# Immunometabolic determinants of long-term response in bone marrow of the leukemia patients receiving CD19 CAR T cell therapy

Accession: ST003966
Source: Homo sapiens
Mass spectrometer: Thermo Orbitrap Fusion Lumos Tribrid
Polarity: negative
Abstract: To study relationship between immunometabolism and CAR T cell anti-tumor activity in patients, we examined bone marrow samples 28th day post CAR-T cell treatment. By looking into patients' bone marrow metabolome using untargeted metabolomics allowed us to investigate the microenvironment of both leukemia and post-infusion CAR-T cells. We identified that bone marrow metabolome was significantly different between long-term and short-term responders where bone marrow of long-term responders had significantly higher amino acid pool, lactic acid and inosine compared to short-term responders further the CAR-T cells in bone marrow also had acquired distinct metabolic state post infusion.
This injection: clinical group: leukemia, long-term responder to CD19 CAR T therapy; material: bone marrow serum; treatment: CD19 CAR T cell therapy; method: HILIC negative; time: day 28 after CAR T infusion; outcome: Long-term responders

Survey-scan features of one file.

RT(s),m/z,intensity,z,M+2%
99,128.035,7.3e4,-,-
99,256.059,1.2e5,-,-
99,173.091,7.4e4,-,-
99,401.088,6.8e4,-,-
100,342.247,8.5e4,-,-
100,217.081,8.2e4,-,-
100,130.066,1.3e6,-,-
100,186.077,1.6e5,-,-
101,195.066,3.0e5,-,-
102,159.103,6.0e5,-,-
102,263.023,3.7e5,-,-
102,112.015,3.5e5,-,-
102,605.407,6.5e4,-,-
103,161.045,1.3e5,-,-
104,221.067,7.2e4,-,-
104,445.317,7.0e4,-,-
104,130.087,6.7e4,-,-
105,91.055,1.7e5,-,-
105,281.176,1.5e5,-,-
105,214.145,1.2e5,-,-
105,389.234,1.0e5,-,-
106,257.176,7.5e5,1,-
106,271.094,9.1e4,-,-
106,144.050,8.9e4,-,-
106,186.122,7.1e4,-,-
106,345.171,6.8e4,-,-
106,166.051,7.4e4,-,-
107,353.270,9.8e4,-,-
107,445.191,9.1e4,-,-
107,156.065,7.4e4,-,-
108,125.036,4.0e5,-,-
108,305.176,9.9e4,-,-
108,223.082,6.9e4,-,-
109,241.087,1.4e5,-,-
109,100.926,1.1e5,-,-
109,351.254,8.0e4,-,-
109,141.046,7.0e4,-,-
109,331.061,5.9e5,-,-
109,394.056,9.7e4,-,-
109,181.051,6.9e4,-,-
109,226.145,6.8e4,-,-
110,160.937,2.9e5,-,-
110,83.025,1.7e5,-,-
110,367.037,8.5e4,-,-
111,461.124,9.1e4,-,-
111,612.262,6.6e4,-,-
111,288.019,6.5e4,-,-
111,332.064,7.9e4,-,-
112,163.040,2.3e5,-,-
112,274.025,1.6e5,2,-
112,268.997,1.5e5,-,-
112,341.234,8.7e4,-,-
112,464.311,8.4e4,-,-
112,287.223,7.8e4,-,-
112,141.936,6.7e4,-,-
112,202.958,6.6e4,-,-
112,151.051,7.9e5,1,-
112,231.051,1.3e5,-,-
113,132.045,1.0e5,-,-
114,207.051,1.1e5,-,-
114,220.081,8.1e4,-,-
114,118.030,6.4e4,-,-
114,211.072,4.7e5,-,-
114,327.254,2.1e5,-,-
114,216.854,1.5e5,-,-
114,211.047,8.2e4,-,-
115,463.307,2.8e5,-,-
115,317.100,8.5e4,-,-
115,469.227,7.7e4,-,-
115,281.115,7.6e4,-,-
115,316.119,1.3e5,-,-
115,121.066,1.0e5,-,-
115,143.061,7.4e4,-,-
116,165.056,7.1e5,1,-
116,255.160,4.3e5,1,-
116,279.099,2.9e5,1,-
116,223.098,6.5e4,-,-
117,450.094,1.7e5,1,32
118,102.010,1.6e5,-,-
118,122.033,1.2e5,-,-
118,285.888,1.0e5,-,-
118,224.137,1.0e5,-,-
118,212.062,9.8e4,-,-
118,164.035,2.0e5,-,-
119,171.056,5.1e5,-,-
119,160.937,2.5e5,-,-
119,228.981,1.8e5,-,-
119,147.030,1.3e5,-,-
119,259.191,9.5e4,-,-
119,407.169,8.7e4,-,-
119,173.044,7.8e4,-,-
119,422.255,6.7e4,-,-
119,223.134,7.8e5,-,-
119,219.077,6.7e5,-,-
119,194.906,2.7e5,-,-
119,187.014,1.5e5,-,-
119,419.169,8.9e4,-,-
119,349.141,8.4e4,-,-
119,179.144,6.5e4,-,-
120,129.061,7.5e5,-,-
120,101.061,6.5e5,-,-
120,648.390,1.3e5,-,-
120,257.078,1.2e5,-,-
120,157.008,8.5e4,-,-
120,389.091,1.3e5,-,-
120,159.056,7.2e4,-,-
122,298.015,1.2e6,1,-
122,172.040,7.0e5,-,-
122,222.992,6.6e5,-,-
122,253.135,2.8e5,-,-
122,85.066,1.9e5,-,-
122,297.075,1.0e5,-,-
122,153.090,6.9e4,-,-
122,300.084,1.3e5,-,-
122,303.072,9.7e4,-,-
122,423.239,7.8e4,-,-
122,290.997,6.6e4,-,-
123,225.044,6.8e4,-,-
123,132.868,6.4e4,-,-
124,160.937,2.1e5,-,-
124,268.974,1.1e5,-,-
124,369.228,6.7e4,-,-
125,211.059,9.4e5,-,-
125,624.389,5.1e5,1,-
125,530.302,1.3e5,-,-
125,111.022,6.8e4,-,-
125,307.104,4.1e5,1,-
125,267.085,3.8e5,-,-
125,652.421,1.1e5,-,-
125,483.369,8.0e4,-,-
125,265.031,7.9e4,-,-
126,134.047,7.9e4,-,-
126,175.059,7.4e4,-,-
126,216.034,6.2e5,-,-
127,123.902,1.2e5,-,-
129,247.073,8.6e4,-,-
130,338.270,1.2e5,-,-
130,207.087,1.0e5,-,-
130,265.108,7.0e4,-,-
130,329.153,7.0e4,-,-
130,114.990,6.5e4,-,-
130,194.906,2.8e5,-,-
130,391.176,9.3e4,-,-
131,263.950,2.3e5,-,-
131,356.172,7.8e4,-,-
133,275.107,1.2e5,-,-
133,360.137,4.7e5,1,-
133,158.950,2.1e5,-,-
133,610.373,1.2e5,-,-
133,431.211,8.7e4,-,-
133,353.216,8.7e4,-,-
133,316.130,7.7e4,-,-
133,464.312,7.2e4,-,-
133,254.138,7.1e4,-,-
133,146.908,7.1e4,-,-
133,467.301,6.4e4,-,-
134,119.976,9.7e5,-,-
134,283.999,2.1e5,-,-
134,280.062,8.8e4,-,-
134,265.947,7.3e4,-,-
134,241.083,7.1e4,-,-
134,99.926,8.4e5,-,-
134,158.945,2.5e5,-,-
134,316.147,2.1e5,-,-
134,336.255,6.6e4,-,-
135,178.815,1.1e5,-,-
135,636.351,7.9e4,-,-
135,581.242,6.5e4,-,-
135,286.000,1.2e6,-,-
135,420.158,4.8e5,1,-
135,112.989,3.5e5,1,-
135,288.009,2.7e5,-,-
135,298.120,2.5e5,-,-
135,158.943,2.4e5,-,-
135,159.943,2.3e5,-,-
135,504.310,2.3e5,-,-
135,309.897,1.1e5,-,-
135,267.946,8.0e4,-,-
135,272.944,7.0e4,-,-
136,405.265,3.6e5,-,-
136,471.729,2.2e5,-,-
136,325.202,1.0e5,-,-
136,483.729,9.1e4,-,-
137,227.973,2.5e5,-,-
137,114.949,2.4e5,-,-
137,212.911,1.7e5,-,-
137,319.231,9.7e4,-,-
137,138.971,8.4e4,-,-
137,241.046,6.5e4,-,-
137,136.892,7.7e5,-,-
137,156.945,6.4e5,-,-
137,135.895,2.8e5,-,-
137,116.010,2.2e5,-,-
137,214.965,2.0e5,-,-
137,377.161,1.4e5,-,-
137,269.944,1.1e5,-,-
137,383.190,1.1e5,-,-
137,132.900,1.1e5,-,-
137,375.180,1.0e5,-,-
137,331.192,9.9e4,-,-
